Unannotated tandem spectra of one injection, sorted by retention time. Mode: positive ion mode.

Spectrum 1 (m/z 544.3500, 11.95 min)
526.1456(100) 508.3250(49) 527.1249(31) 509.2740(14) 500.3188(12)
428.3158(10) 388.2310(8) 490.2422(8) 498.2066(6) 501.2236(5)
499.0542(5) 491.0720(4) 482.2148(4) 465.9663(3) 400.3588(3)
483.1546(2) 513.2650(2) 412.2448(2) 462.2268(2) 485.9302(2)
410.2482(2) 444.1941(2)

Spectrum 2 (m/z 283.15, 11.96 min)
265.1104(100) 247.0601(13) 237.0464(12) 266.0724(12) 238.0245(9)
255.2100(8) 239.0166(7) 183.0537(7) 223.0612(7) 219.0957(5)
199.1969(3) 176.9387(3) 222.2007(3) 203.0464(3) 229.1173(3)
221.0465(3) 209.1806(2) 163.1046(2) 134.1531(2) 99.0131(2)
194.9489(2) 226.0692(2) 251.0927(2) 201.0268(2) 241.1794(2)
135.0335(2) 184.9856(2) 139.0784(2) 252.1414(2)

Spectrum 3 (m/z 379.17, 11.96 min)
361.0765(100) 343.0710(16) 362.0142(13) 333.1511(11) 360.1693(10)
317.1037(7) 335.2289(6) 347.0575(5) 334.2261(4) 251.0714(4)
325.1797(4) 233.2224(3) 287.1796(3) 297.1836(3) 351.2321(3)
332.1689(3) 307.2181(2) 314.9894(2) 235.2467(2) 344.0943(2)

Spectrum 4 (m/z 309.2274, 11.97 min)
291.0118(100) 263.1663(30) 292.0429(15) 174.8905(13) 262.2200(13)
273.0450(12) 116.9201(10) 248.9945(8) 251.0753(7) 281.0464(7)
181.0293(7) 265.2003(6) 193.0813(5) 233.0772(5) 264.0359(4)
277.1087(4) 266.9987(3) 246.9511(3) 245.0442(3) 266.0097(3)
293.9014(2) 215.2372(2) 227.0213(2) 163.1711(2) 252.8855(2)

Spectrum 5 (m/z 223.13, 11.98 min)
205.0558(100) 177.0127(22) 163.1504(15) 195.2097(13) 149.0429(10)
181.0735(10) 193.0266(9) 191.1892(8) 148.0009(6) 165.1426(6)
206.0456(6) 181.9193(4) 179.0358(4) 187.0245(4) 159.1087(3)
178.0068(3) 166.0319(3) 167.0404(3) 204.0721(3) 147.1127(2)
120.9966(2) 153.0175(2)

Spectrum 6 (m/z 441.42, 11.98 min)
423.0700(100) 424.1037(62) 405.0229(18) 398.2216(13) 396.0591(12)
397.2396(11) 394.9722(10) 377.1078(6) 405.9991(5) 367.1891(5)
379.2580(5) 352.1747(5) 431.4851(5) 387.0961(4) 358.9539(4)
422.4750(4) 327.0829(4) 413.0351(4) 432.7784(4) 381.1606(3)
380.2693(3) 384.2427(3) 413.9581(3) 411.4389(3) 400.0529(3)
362.4353(3) 409.1797(2) 314.3771(2) 382.3481(2) 271.0693(2)
220.1486(2) 391.2335(2) 357.3414(2)

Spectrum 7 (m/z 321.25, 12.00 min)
302.9846(100) 217.1532(92) 261.0907(69) 279.1346(68) 216.1722(25)
157.1731(23) 156.0838(22) 278.1157(19) 284.9941(18) 275.0468(16)
260.2142(15) 219.1639(14) 218.1602(13) 304.1271(10) 175.0735(9)
174.0523(7) 293.0054(6) 277.1664(6) 257.0264(5) 158.1560(5)
258.8989(4) 243.0622(4) 233.2178(4) 103.0676(4) 288.9620(3)
159.0321(3) 276.0795(3) 249.2452(2) 263.2769(2)

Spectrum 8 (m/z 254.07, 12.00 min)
236.0483(100) 180.0482(26) 157.9863(15) 114.9455(10) 235.1426(9)
147.9609(5) 101.9788(5) 162.0218(4) 237.1103(4) 87.9447(3)
130.0197(3) 194.1745(2)

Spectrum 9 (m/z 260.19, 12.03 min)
156.0801(100) 218.1328(64) 242.0309(62) 242.9773(16) 232.1380(16)
216.1450(15) 200.2299(14) 202.0461(11) 228.1552(11) 217.1994(9)
214.1392(9) 171.0212(6) 188.0586(5) 215.1899(5) 200.8896(4)
224.0530(4) 219.2130(4) 189.9261(4) 230.0278(3) 173.1538(3)
205.1638(3) 232.9534(3) 231.0073(3) 104.9090(3) 174.0325(3)
162.1388(2) 189.1998(2) 122.9455(2) 199.0555(2) 239.1350(2)

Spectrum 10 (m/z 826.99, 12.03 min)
808.3605(100) 809.2250(57) 782.2813(28) 790.3157(27) 783.2289(23)
764.4366(23) 790.9416(20) 765.4497(17) 817.2019(17) 781.2502(15)
755.2580(14) 752.3715(13) 807.5759(11) 795.7183(11) 719.5668(11)
574.1547(11) 809.8766(10) 804.6404(9) 796.3216(8) 799.8813(8)
738.1504(8) 694.3747(7) 772.4154(7) 631.1216(6) 776.1171(6)
455.2596(6) 647.5682(6) 580.9773(6) 740.9306(5) 672.6987(5)
603.8459(5) 759.9905(5) 728.3380(5) 693.2715(5) 645.3625(5)
701.7560(5)

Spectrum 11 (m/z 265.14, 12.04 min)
246.9634(100) 219.1049(14) 237.0025(13) 229.0692(12) 248.0921(10)
223.1393(9) 205.1338(7) 221.0666(7) 207.0809(7) 187.1307(6)
193.0573(5) 203.2422(5) 164.9600(4) 220.0011(3) 233.0628(3)
201.1569(3) 119.1411(2) 222.2001(2) 137.1052(2) 194.9991(2)
159.0093(2) 190.9927(2) 250.0606(2) 172.9698(2)

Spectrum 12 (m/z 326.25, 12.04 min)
308.0650(100) 309.0334(69) 281.0791(21) 283.0571(13) 270.1566(11)
280.0639(11) 290.1264(9) 290.9059(8) 294.0615(8) 266.1781(7)
269.2880(7) 282.1081(6) 299.0391(5) 284.2046(5) 268.1139(5)
267.1633(3) 241.2995(3) 242.0373(3) 298.0859(3) 179.9874(3)
263.2919(3) 221.8699(2) 262.1241(2) 296.3295(2) 186.0466(2)
264.2081(2) 296.8600(2) 252.1178(2) 244.8552(2) 200.2243(2)
255.2397(2)

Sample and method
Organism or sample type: Ircinia campana
Acquired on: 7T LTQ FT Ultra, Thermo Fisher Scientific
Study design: Dissolved organic matter in reef seawater was profiled to test how sponge metabolism changes its composition. Seawater entering (inhalant) and exiting (exhalent) two Caribbean sponge species was compared with off reef seawater.
Setting: near-shore hard bottom reef
Method: reverse phase LC, positive ESI, FT-ICR
Treatment: exhalent seawater
Material: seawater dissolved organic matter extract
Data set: MetaboLights MTBLS281 - GNPS Sponge exhalent seawater contains a unique chemical profile of dissolved organic matter
Accession: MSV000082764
